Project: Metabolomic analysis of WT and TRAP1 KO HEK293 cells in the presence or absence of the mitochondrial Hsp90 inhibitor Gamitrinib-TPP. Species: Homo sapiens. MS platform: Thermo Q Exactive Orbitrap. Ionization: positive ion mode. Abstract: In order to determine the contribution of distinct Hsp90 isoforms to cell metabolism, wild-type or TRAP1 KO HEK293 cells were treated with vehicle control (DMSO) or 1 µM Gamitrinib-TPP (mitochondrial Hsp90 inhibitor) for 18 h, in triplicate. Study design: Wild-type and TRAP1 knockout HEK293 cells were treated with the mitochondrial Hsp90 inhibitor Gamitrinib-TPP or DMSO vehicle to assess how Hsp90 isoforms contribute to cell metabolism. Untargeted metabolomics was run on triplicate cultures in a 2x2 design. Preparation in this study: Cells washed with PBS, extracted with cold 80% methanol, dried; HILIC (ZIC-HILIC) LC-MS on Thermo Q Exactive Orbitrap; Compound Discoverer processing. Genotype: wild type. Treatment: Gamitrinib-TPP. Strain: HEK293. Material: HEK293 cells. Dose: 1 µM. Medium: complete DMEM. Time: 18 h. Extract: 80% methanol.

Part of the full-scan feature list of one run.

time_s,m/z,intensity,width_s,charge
1288,300.061,1.4e5,8,-
1288,148.087,1.4e5,16,-
1288,96.068,1.3e5,16,-
1288,166.123,1.2e5,13,-
1288,236.176,9.8e4,16,-
1288,207.055,9.7e4,14,-
1288,171.095,9.0e4,18,-
1288,157.086,7.6e4,19,-
1289,95.060,2.7e5,19,-
1289,86.096,2.5e5,6,-
1289,127.050,2.5e5,5,-
1289,236.076,2.4e5,9,-
1289,187.071,2.3e5,9,-
1289,82.065,2.2e5,16,-
1289,281.050,2.1e5,15,-
1289,139.087,2.0e5,12,-
1289,172.097,1.9e5,9,-
1289,160.072,1.9e5,5,-
1289,140.032,1.8e5,8,-
1289,142.061,1.8e5,12,-
1289,156.066,1.5e5,10,-
1289,153.102,1.4e5,12,-
1289,140.058,1.4e5,15,-
1289,174.112,1.2e5,19,-
1289,199.169,1.1e5,18,-
1289,142.134,1.1e5,6,-
1289,110.060,8.3e4,6,-
1289,96.044,7.9e4,14,-
1289,243.135,7.2e4,17,-
1289,140.107,6.9e4,19,-
1291,143.118,2.5e5,6,-
1291,144.102,2.5e5,5,-
1291,135.076,2.4e5,6,-
1291,182.092,2.1e5,13,-
1291,142.086,2.0e5,10,-
1291,72.044,2.0e5,5,-
1291,109.076,2.0e5,6,-
1291,111.055,1.9e5,16,-
1291,124.096,1.7e5,15,-
1291,125.107,1.6e5,9,-
1291,170.081,1.4e5,12,-
1291,119.045,1.3e5,5,-
1291,140.071,1.3e5,9,-
1291,112.039,1.1e5,8,-
1291,70.065,1.1e5,5,-
1291,142.074,1.1e5,14,-
1291,95.085,9.9e4,15,-
1291,154.086,8.7e4,12,-
1291,98.068,8.7e4,14,-
1291,236.113,7.9e4,10,-
1292,151.112,1.1e5,18,-
1292,218.139,9.3e4,15,-
1292,155.107,8.1e4,14,-
1292,152.143,4.8e4,9,-
1292,149.045,4.6e4,8,-
1293,137.132,2.8e5,16,-
1293,163.133,2.7e5,19,-
1293,128.107,2.4e5,18,-
1293,131.107,2.4e5,16,-
1293,191.142,1.9e5,10,-
1293,142.123,1.9e5,18,-
1293,250.191,1.5e5,16,-
1293,179.142,1.4e5,14,-
1293,179.112,1.4e5,17,-
1293,157.122,1.2e5,15,-
1293,169.122,1.1e5,15,-
1293,169.072,9.6e4,17,-
1293,235.204,7.5e4,13,-
1293,167.107,7.0e4,11,-
1293,155.143,6.1e4,14,-
1294,91.057,2.3e5,14,-
1294,153.127,2.3e5,15,-
1294,141.091,2.2e5,18,-
1294,97.101,2.1e5,16,-
1294,132.084,2.1e5,15,-
1294,99.068,1.8e5,18,-
1294,99.044,1.7e5,15,-
1294,159.157,1.7e5,19,-
1294,120.056,1.6e5,16,-
1294,97.040,1.5e5,18,-
1294,165.077,1.5e5,16,-
1294,109.101,1.4e5,14,-
1294,127.075,1.3e5,20,-
1294,128.045,1.2e5,15,-
1294,113.060,1.2e5,19,-
1294,138.086,1.2e5,17,-
1294,141.127,1.1e5,15,-
1294,136.051,1.1e5,14,-
1294,108.055,1.1e5,10,-
1294,121.064,1.0e5,14,-
1294,156.138,9.9e4,10,-
1294,123.084,9.2e4,9,-
1294,171.138,7.6e4,15,-
1294,180.159,7.5e4,19,-
1294,185.165,6.3e4,18,-
1294,84.068,4.9e4,10,-
1294,150.066,4.7e4,9,-
1296,108.068,5.3e4,9,-
1297,80.049,2.6e5,18,-
1297,111.066,2.2e5,17,-
1297,101.060,1.7e5,16,-
1297,81.070,1.1e5,18,-
1297,78.046,9.4e4,17,-
1297,222.160,4.8e4,14,-
1297,180.090,4.3e4,10,-
1298,172.108,2.7e5,6,-
1298,155.082,2.6e5,6,-
1298,186.124,2.6e5,5,-
1298,184.108,2.4e5,9,-
1298,157.061,2.3e5,6,-
1298,163.108,2.3e5,5,-
1298,112.051,2.1e5,18,-
1298,171.076,2.1e5,6,-
1298,160.097,1.6e5,5,-
1298,172.097,1.6e5,5,-
1298,174.087,1.6e5,5,-
1298,142.050,1.5e5,5,-
1298,206.103,1.4e5,6,-
1298,217.119,1.4e5,5,-
1298,136.083,1.4e5,15,-
1298,71.060,1.2e5,15,-
1298,126.091,1.1e5,18,-
1298,221.103,8.0e4,17,-
1298,123.117,7.0e4,8,-
1298,136.076,6.7e4,10,-
1298,172.133,6.1e4,10,-
1300,132.077,2.7e5,5,-
1300,100.087,2.6e5,5,-
1300,195.135,2.4e5,13,-
1300,134.071,2.3e5,18,-
1300,197.103,2.2e5,11,-
1300,166.097,2.2e5,20,-
1300,130.061,2.2e5,6,-
1300,170.092,2.2e5,5,-
1300,136.062,2.0e5,11,-
1300,172.072,1.8e5,5,-
1300,123.055,1.7e5,20,-
1300,200.103,1.7e5,5,-
1300,160.072,1.6e5,6,-
1300,239.114,1.5e5,19,-
1300,186.087,1.5e5,5,-
1300,100.051,1.5e5,6,-
1300,170.129,1.4e5,5,-
1300,183.088,1.3e5,8,-
1300,141.077,1.3e5,6,-
1300,238.130,1.1e5,17,-
1300,139.087,1.1e5,5,-
1300,182.092,9.8e4,5,-
1300,70.065,9.8e4,6,-
1300,139.062,9.7e4,6,-
1300,185.103,9.7e4,6,-
1300,154.061,8.8e4,10,-
1300,128.143,8.4e4,18,-
1300,138.090,8.4e4,10,-
1300,136.021,6.6e4,9,-
1300,180.113,5.6e4,6,-
1300,177.077,5.0e4,9,-
1301,149.095,2.2e5,5,-
1301,197.165,1.7e5,19,-
1301,124.097,1.3e5,17,-
1301,124.075,1.2e5,19,-
1301,123.067,1.1e5,16,-
1301,220.119,8.5e4,23,-
1409,298.081,2.5e5,6,-
1409,114.091,1.9e5,6,-
1409,299.079,1.8e5,6,-
1409,98.096,1.3e5,6,-
1409,137.132,1.3e5,4,-
1409,71.086,8.4e4,6,1
1409,82.053,6.5e4,4,-
1409,142.123,4.0e4,6,-
1523,87.080,2.3e5,5,-
1523,114.073,2.2e5,4,-
1523,124.087,1.7e5,4,-
1523,123.079,1.1e5,4,-
1523,223.064,9.6e4,4,-
1523,297.082,8.8e4,4,-
1523,149.082,7.1e4,4,-
1523,71.086,5.0e4,4,-
1523,129.127,4.7e4,4,-
1523,73.065,3.8e4,4,-
1523,161.082,3.6e4,5,-
1523,82.053,3.4e4,4,-
1523,85.040,2.7e4,4,-
1523,299.062,2.4e4,4,-
1523,83.060,2.3e4,4,-
